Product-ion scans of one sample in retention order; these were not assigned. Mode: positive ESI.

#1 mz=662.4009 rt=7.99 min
335.253 3
337.103 100
338.106 22
339.108 5
348.285 31
349.288 7

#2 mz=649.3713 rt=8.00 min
335.251 13
336.256 3
337.102 100
338.105 16

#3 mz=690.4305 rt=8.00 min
117.085 4
119.086 3
195.117 3
234.870 3
309.225 3
313.274 3
337.099 12
354.208 4
362.258 3
364.992 3
365.133 100
365.182 4
366.136 31
367.140 3
377.261 8
379.240 2
380.228 4
380.896 5
407.071 4
517.527 3
574.306 3
634.077 3

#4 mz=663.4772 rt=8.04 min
103.035 6
175.132 6
297.258 4
325.118 4
335.190 8
335.251 12
337.102 100
337.165 6
338.109 16
348.286 9
349.231 6
349.293 4
353.075 4
365.133 17
550.320 4
574.385 4
607.364 4
622.361 4
627.422 4
645.768 4
661.434 8
663.477 54

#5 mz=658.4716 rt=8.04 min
145.060 10
175.124 12
210.099 10
233.173 18
277.218 11
295.227 23
310.245 14
321.719 11
323.191 14
327.254 13
335.192 13
335.257 20
336.189 11
337.101 100
338.108 15
346.184 10
348.285 67
359.218 18
365.143 11
377.214 11
381.152 17
471.344 11

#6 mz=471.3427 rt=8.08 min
142.935 6
151.072 14
151.157 5
175.135 6
198.077 5
291.116 5
321.272 11
322.285 10
331.218 6
332.262 4
337.100 5
433.350 6
435.337 6
450.426 9
471.339 100

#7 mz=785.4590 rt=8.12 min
179.157 6
241.163 5
244.133 6
284.871 5
285.198 6
313.195 5
322.109 6
336.250 6
337.099 100
338.110 25
377.260 5
471.280 9
471.347 60
472.349 16
497.299 6
501.361 5
505.344 5
508.744 9
582.346 5
687.432 5
734.390 6
785.462 6

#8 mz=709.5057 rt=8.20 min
115.075 4
117.086 5
117.104 2
157.120 5
175.129 6
176.131 4
233.172 11
255.153 3
274.221 2
288.163 2
337.102 5
365.134 100
366.140 24
367.133 5
380.791 2
460.283 3
465.344 3
505.093 3
705.422 3
707.387 3
707.477 2
707.982 2

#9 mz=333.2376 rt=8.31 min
77.034 2
105.029 100
106.032 5
149.056 100
150.061 11

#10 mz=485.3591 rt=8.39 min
119.080 5
155.005 4
167.100 4
173.075 5
174.075 5
179.127 4
219.103 4
256.260 5
273.257 5
318.200 6
321.279 25
329.219 6
331.257 4
337.102 6
338.113 4
349.211 13
365.145 10
377.137 6
410.323 6
482.391 5
483.377 27
485.359 100

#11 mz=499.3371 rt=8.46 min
135.117 5
157.097 5
164.916 5
192.102 5
197.053 6
202.989 5
218.934 4
219.120 4
318.204 4
325.214 4
337.224 3
338.104 3
372.349 6
376.324 4
399.218 4
416.181 5
419.412 3
481.328 7
497.237 7
497.313 4
497.364 7
499.339 100

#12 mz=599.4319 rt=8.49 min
151.075 3
195.114 4
206.061 2
237.160 3
303.213 17
304.217 7
319.195 21
320.201 3
321.085 4
321.228 53
322.230 6
325.213 4
337.203 100
338.205 15
339.198 3
339.236 38
340.237 4
355.214 20
356.214 5
357.252 9
358.250 4
597.369 3

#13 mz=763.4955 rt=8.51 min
107.083 2
117.087 2
164.923 2
251.181 2
293.211 2
323.205 2
325.209 8
343.218 3
461.124 2
473.378 2
483.290 3
666.438 5
667.433 4
719.449 3
719.484 2
720.478 3
745.476 2
760.600 2
761.421 5
761.520 2
761.571 2
763.498 100

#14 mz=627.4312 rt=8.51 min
150.132 4
202.061 3
234.122 5
278.240 3
300.894 4
315.168 3
317.199 4
322.279 3
325.209 100
326.218 12
327.225 5
337.112 4
345.233 6
349.208 43
349.255 6
350.216 11
411.222 3
415.250 4
623.466 3
624.471 4
625.393 8
627.425 12

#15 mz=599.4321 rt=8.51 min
79.048 5
140.062 7
159.113 4
197.128 5
211.044 6
279.231 10
303.216 20
319.190 31
319.222 5
320.193 4
321.227 48
322.237 10
325.200 5
337.110 6
337.202 100
338.205 28
339.236 58
340.236 9
355.215 23
356.215 5
357.249 20
365.124 4

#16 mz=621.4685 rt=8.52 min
175.141 1
303.222 1
307.226 6
317.198 1
321.221 1
337.102 4
337.232 40
338.239 5
339.237 2
343.194 2
343.218 1
587.416 1
619.545 1
621.468 100

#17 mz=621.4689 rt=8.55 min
121.097 1
125.083 1
175.130 1
218.188 1
279.231 1
307.146 1
307.223 5
308.174 1
308.245 1
321.229 2
337.101 3
337.233 37
337.339 1
337.727 1
338.125 1
338.237 7
339.235 1
350.242 1
369.238 1
601.461 1
619.416 1
621.469 100

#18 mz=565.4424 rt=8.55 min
83.053 2
99.088 2
125.161 2
148.027 2
165.138 2
177.073 2
223.161 2
246.233 2
265.240 2
281.285 2
293.204 20
294.205 4
295.224 6
296.222 2
306.211 2
317.235 2
337.101 8
520.312 2
544.493 4
562.711 2
563.375 3
565.443 100

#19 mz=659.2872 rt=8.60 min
89.056 7
123.047 6
142.937 6
158.121 6
175.137 10
239.101 7
275.210 6
337.110 6
337.202 9
338.099 9
340.128 7
366.669 8
384.241 7
391.172 6
395.086 6
447.304 8
520.305 6
527.087 6
563.372 6
581.257 6
639.324 12
659.285 100

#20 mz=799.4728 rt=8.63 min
184.071 3
337.104 25
338.108 4
485.359 100
486.362 34
487.363 7

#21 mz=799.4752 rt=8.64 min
120.075 2
184.070 3
197.148 2
337.103 15
338.102 4
389.240 2
483.377 6
485.360 100
486.359 29
487.369 3
538.512 4
795.530 3

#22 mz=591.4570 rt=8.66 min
128.075 1
133.081 1
157.121 1
164.918 1
184.067 1
197.112 1
293.206 15
294.207 1
311.205 1
321.237 16
322.240 3
325.211 1
329.218 2
330.954 1
331.214 1
337.097 2
339.232 1
357.236 1
365.129 2
449.270 1
506.323 1
591.456 100

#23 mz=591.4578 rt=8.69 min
95.087 1
277.097 1
293.206 18
294.208 2
295.213 1
321.239 10
322.241 4
323.240 1
329.215 2
337.101 1
339.240 1
341.235 1
357.239 1
366.147 1
564.375 1
591.459 100

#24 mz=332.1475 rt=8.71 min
79.047 3
95.080 3
105.029 63
105.068 2
106.034 11
149.055 100
149.153 3
150.060 16
165.002 2
237.172 2

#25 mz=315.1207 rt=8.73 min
96.076 5
105.028 100
106.029 11
109.101 5
149.056 75
150.058 19
183.060 5
213.111 5
214.096 5

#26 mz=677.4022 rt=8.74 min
337.102 39
338.106 8
365.134 100
366.139 20
366.178 2
367.142 3

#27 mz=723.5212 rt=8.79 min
117.087 15
118.091 14
147.068 18
173.091 10
175.080 10
175.130 24
195.140 11
233.187 18
309.224 17
337.103 100
338.103 18
339.102 11
379.952 11
381.099 25
427.267 12
447.256 12
543.870 11
621.390 14
679.460 15
710.498 12
717.488 14
721.487 14

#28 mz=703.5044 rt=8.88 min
115.071 15
117.084 10
157.116 8
163.070 18
175.132 20
184.059 7
215.143 8
222.889 7
233.172 19
291.214 7
327.195 9
337.101 11
363.287 9
364.275 7
365.135 100
366.137 16
423.817 7
425.336 7
458.805 8
563.332 7
652.401 7
700.471 9

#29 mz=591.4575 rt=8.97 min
103.037 5
113.051 5
113.130 5
177.112 5
215.131 7
217.046 5
277.215 5
279.225 5
293.202 13
295.223 51
296.224 10
309.226 5
311.238 5
319.223 100
320.224 15
321.231 6
337.103 14
520.458 5
566.321 5
588.548 5
589.443 83
591.452 40

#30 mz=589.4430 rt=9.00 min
100.080 8
131.076 9
175.134 15
187.056 8
249.107 9
253.125 13
256.164 11
271.150 9
277.214 9
291.192 34
293.204 8
295.225 19
319.221 38
333.144 10
337.103 23
359.271 9
365.145 8
439.251 9
449.225 8
505.319 8
587.439 15
589.444 100

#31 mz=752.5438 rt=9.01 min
87.041 11
101.090 11
115.072 30
117.087 100
157.115 22
172.102 11
175.131 56
176.138 12
215.166 14
233.171 56
273.191 18
283.178 16
291.214 23
292.217 14
337.107 17
371.226 12
389.249 22
407.262 12
447.249 11
750.513 22
751.011 14
752.545 22

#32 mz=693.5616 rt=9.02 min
117.085 11
157.117 8
175.128 18
223.145 7
272.177 8
327.226 10
331.212 10
337.100 14
353.263 10
355.271 10
379.225 8
393.201 10
434.277 8
552.538 21
553.539 12
563.376 10
564.375 7
583.317 11
604.396 8
646.973 7
691.520 8
693.562 100

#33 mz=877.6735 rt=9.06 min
87.037 2
184.073 4
225.081 2
253.120 2
253.217 3
259.055 3
264.182 3
272.204 2
273.199 4
279.231 5
297.237 2
298.253 2
371.223 2
449.228 2
453.298 2
485.828 2
526.700 4
681.430 3
873.568 3
875.080 2
875.546 4
877.670 100

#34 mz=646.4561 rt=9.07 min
108.081 5
115.069 7
117.086 20
149.053 9
175.129 6
215.149 5
219.177 5
233.172 5
234.207 4
261.218 7
279.230 6
297.227 5
315.246 7
331.220 5
335.178 4
337.103 100
389.244 4
393.212 5
425.230 4
495.823 8
581.369 5
601.410 4

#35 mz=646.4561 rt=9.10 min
87.040 6
115.073 5
117.087 15
147.098 5
150.061 4
175.131 17
223.177 4
233.172 15
277.192 6
279.233 11
337.102 100
353.241 4
385.200 5
447.288 8
448.286 4
451.250 4
470.824 4
570.943 5
591.901 4
621.423 4
625.381 4
634.401 4

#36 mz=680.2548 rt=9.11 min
337.103 44
338.106 9
365.134 100
366.136 24
367.140 4

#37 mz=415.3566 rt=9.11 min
95.077 2
105.064 3
108.055 3
123.077 2
125.131 3
137.053 2
151.072 100
152.073 7
162.061 2
164.125 2
165.086 3
166.097 3
177.093 6
187.111 4
191.104 35
205.121 14
325.279 2
357.233 2

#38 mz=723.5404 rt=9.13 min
117.088 50
157.117 23
175.131 100
184.069 18
197.110 12
208.133 16
215.138 17
233.172 48
262.193 20
273.187 15
291.214 24
309.234 13
337.103 19
349.252 21
365.133 35
381.102 13
389.257 30
438.287 12
490.330 13
505.330 23
563.367 13
616.446 12

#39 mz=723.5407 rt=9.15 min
115.073 31
117.087 100
157.118 26
175.130 49
184.074 19
204.150 13
215.144 21
233.173 66
234.172 15
291.217 44
331.205 22
337.107 38
365.139 47
389.250 20
407.296 20
447.293 32
465.345 16
505.331 32
561.355 14
563.374 22
621.411 17
679.465 22

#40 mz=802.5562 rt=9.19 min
99.076 19
117.085 40
147.099 13
157.120 19
173.114 12
175.103 11
175.132 100
215.161 24
233.173 17
234.174 14
266.160 13
273.181 18
277.164 11
291.214 14
407.309 11
447.286 12
448.289 12
678.459 13
799.063 14
799.540 16
800.532 13
802.556 29

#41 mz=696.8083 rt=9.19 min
117.087 23
133.081 9
157.122 11
175.130 24
176.135 8
224.125 8
230.150 8
233.171 13
291.218 11
319.176 8
337.100 100
338.107 26
371.234 10
377.218 10
381.111 17
382.113 8
405.249 9
439.286 8
537.323 8
623.401 8
693.558 36
694.579 25

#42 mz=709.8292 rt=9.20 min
99.076 7
115.072 5
117.085 9
133.080 4
157.118 8
175.127 4
197.109 4
215.165 2
233.170 11
249.244 2
266.849 2
337.102 4
340.241 2
365.134 100
366.139 20
367.143 3
391.237 2
445.277 3
503.303 3
561.885 2
629.916 3
709.823 3

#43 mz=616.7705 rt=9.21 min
89.058 24
115.084 28
117.088 98
173.119 38
175.131 100
177.105 69
186.120 26
214.135 28
231.158 32
233.172 44
263.183 26
305.157 25
306.209 26
319.229 26
321.232 50
337.100 45
363.190 48
389.246 49
491.313 39
558.348 25
563.372 24
609.397 33

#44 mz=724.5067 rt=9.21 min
115.070 22
117.086 28
133.081 19
157.118 30
175.130 100
176.132 15
186.120 20
233.030 14
233.174 61
291.214 30
293.198 14
337.103 37
365.133 33
367.261 14
389.250 22
394.730 13
425.308 17
505.334 13
523.384 16
563.378 13
619.405 14
679.461 25

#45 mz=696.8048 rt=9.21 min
99.078 15
115.069 20
117.087 36
157.118 18
175.131 23
176.135 11
197.116 12
215.159 13
221.138 11
226.945 14
233.173 47
291.212 33
305.204 13
337.104 100
373.221 11
381.117 11
419.261 11
563.387 23
576.901 11
693.567 52
694.566 60
696.805 11

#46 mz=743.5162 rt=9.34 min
89.056 12
97.057 13
99.076 13
101.094 12
115.070 20
117.086 61
133.082 13
157.118 42
158.121 14
159.130 14
173.112 14
175.130 100
176.132 14
233.171 30
283.174 13
292.219 16
297.238 17
327.196 21
337.104 11
341.216 12
359.228 13
548.354 12

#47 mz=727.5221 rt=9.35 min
115.073 10
117.087 54
157.120 43
175.129 100
177.111 18
194.117 11
215.160 12
217.125 11
233.174 33
234.175 17
291.211 14
313.199 12
337.108 12
349.263 14
365.135 12
406.247 11
421.771 11
438.289 13
440.283 11
475.322 12
534.352 12
725.508 12

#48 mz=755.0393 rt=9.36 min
87.038 16
99.076 26
117.087 86
157.118 26
175.130 78
176.134 15
186.121 34
197.110 15
233.171 100
251.185 17
291.213 30
337.105 15
349.253 18
367.266 21
389.250 29
447.289 31
465.339 19
505.335 34
523.385 16
563.376 33
621.422 17
679.460 21

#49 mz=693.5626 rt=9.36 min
99.080 5
115.067 4
117.087 12
135.111 4
158.967 5
175.130 7
177.115 4
233.178 5
245.137 4
313.258 4
337.100 5
376.197 6
379.156 4
393.218 4
417.767 4
425.304 4
505.328 9
591.892 6
650.429 4
655.387 4
669.105 4
693.557 100

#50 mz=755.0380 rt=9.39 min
87.038 17
99.076 26
117.087 26
157.122 31
175.129 100
186.120 42
215.146 28
215.161 25
233.171 81
244.163 62
251.181 32
291.212 38
302.207 22
331.201 18
389.250 38
447.295 42
465.344 19
505.329 35
621.410 21
679.458 19
693.573 17
752.566 23

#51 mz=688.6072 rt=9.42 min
117.086 13
146.100 8
158.958 9
175.125 9
177.107 17
233.165 8
239.234 27
257.249 11
266.282 13
291.212 8
313.271 100
314.273 48
331.284 8
364.218 7
365.133 10
379.246 7
461.315 7
487.310 8
505.842 9
569.370 9
598.886 9
686.451 7

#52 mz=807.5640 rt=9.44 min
115.073 26
117.087 84
118.093 11
133.083 22
157.117 35
159.133 20
175.130 100
177.109 24
233.171 27
239.143 11
246.137 13
291.212 17
291.847 11
349.254 25
351.226 11
365.139 14
366.136 14
562.824 11
614.338 11
639.385 16
709.514 11
749.813 13

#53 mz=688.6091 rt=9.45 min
81.064 6
103.033 5
115.070 8
117.086 18
166.124 6
175.132 21
177.107 10
184.072 16
221.216 7
231.123 7
233.169 9
239.236 31
291.213 7
313.270 100
314.274 25
349.171 10
379.128 6
431.757 5
433.276 10
504.803 6
549.438 6
667.425 6

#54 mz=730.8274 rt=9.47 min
99.073 14
108.083 10
115.069 29
117.086 100
147.060 9
157.121 26
175.131 75
215.154 27
233.171 36
242.186 16
261.156 11
291.213 15
337.102 17
389.257 13
465.332 16
503.301 11
505.340 19
539.317 10
547.344 11
641.375 9
702.537 9
708.469 13

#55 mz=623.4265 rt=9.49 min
115.071 25
117.085 100
133.090 16
157.101 13
175.127 21
233.171 33
239.150 17
247.207 11
308.151 16
319.167 15
331.231 11
337.092 17
338.106 15
377.224 17
389.256 19
433.276 15
435.256 14
447.288 12
505.337 26
519.326 12
609.373 23
621.419 15

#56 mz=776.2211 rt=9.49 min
87.040 10
115.071 6
117.088 31
157.118 16
173.112 6
175.128 26
177.107 13
231.165 6
233.174 21
234.173 7
244.158 8
291.216 12
309.190 7
337.102 100
338.109 19
411.258 10
416.298 7
463.317 11
464.318 7
560.665 6
643.417 6
709.465 6

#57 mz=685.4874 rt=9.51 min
99.074 9
115.074 18
117.087 28
133.078 13
157.117 13
175.130 25
233.175 37
239.234 39
265.170 6
266.281 7
273.202 6
298.190 6
313.271 100
314.274 14
325.217 11
331.283 9
337.105 7
366.143 10
421.236 7
651.209 8
679.458 8
683.477 7

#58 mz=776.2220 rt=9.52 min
99.075 7
115.068 6
117.088 34
133.084 6
157.117 10
175.132 33
233.173 19
278.707 5
291.213 10
337.104 100
338.107 11
349.260 10
407.295 13
463.315 24
464.322 9
532.362 5
545.365 5
590.389 5
711.455 6
739.451 5
771.467 5
773.484 5

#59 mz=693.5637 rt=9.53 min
109.099 2
115.071 5
117.089 3
175.129 3
313.278 3
314.273 6
315.184 2
315.279 4
337.100 5
353.263 3
365.139 4
371.245 4
377.213 4
377.303 2
380.215 2
389.241 4
447.294 2
491.312 2
563.371 3
639.914 2
691.453 2
693.564 100

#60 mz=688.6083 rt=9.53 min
87.037 6
115.070 9
117.087 8
134.085 5
177.109 8
239.236 24
257.238 5
266.280 11
281.246 4
313.273 100
314.276 37
331.097 5
331.280 7
367.193 4
405.251 6
447.275 5
491.300 5
493.310 6
581.317 7
591.145 4
651.212 5
684.443 5

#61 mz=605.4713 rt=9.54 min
175.129 5
191.127 4
195.051 2
219.158 2
233.166 3
262.243 3
293.136 4
307.223 29
309.119 5
321.114 3
321.239 17
322.253 3
326.815 2
333.188 2
365.133 5
447.291 2
460.293 3
505.346 2
563.381 2
580.355 3
586.556 2
605.476 100

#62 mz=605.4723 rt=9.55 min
89.057 2
109.099 2
115.071 2
117.086 4
166.920 1
197.109 2
262.251 2
293.132 3
307.221 28
308.224 6
309.118 2
321.237 12
322.244 5
337.099 2
365.134 4
389.267 1
429.288 2
438.294 5
447.288 4
505.330 2
545.374 2
605.471 100

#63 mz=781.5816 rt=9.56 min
99.077 15
115.072 23
117.087 69
133.082 19
157.117 49
159.134 17
175.129 100
186.120 16
197.111 23
233.171 59
291.216 45
309.221 16
337.103 36
338.104 30
367.263 29
389.247 42
447.291 22
465.332 18
505.338 24
563.369 30
622.426 16
679.454 21

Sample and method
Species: Mus musculus
Mass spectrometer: maXis
Strain: C57BL/6NHsd
Material: feces
Project: Letrozole Treated Mice Fecal Metabolome
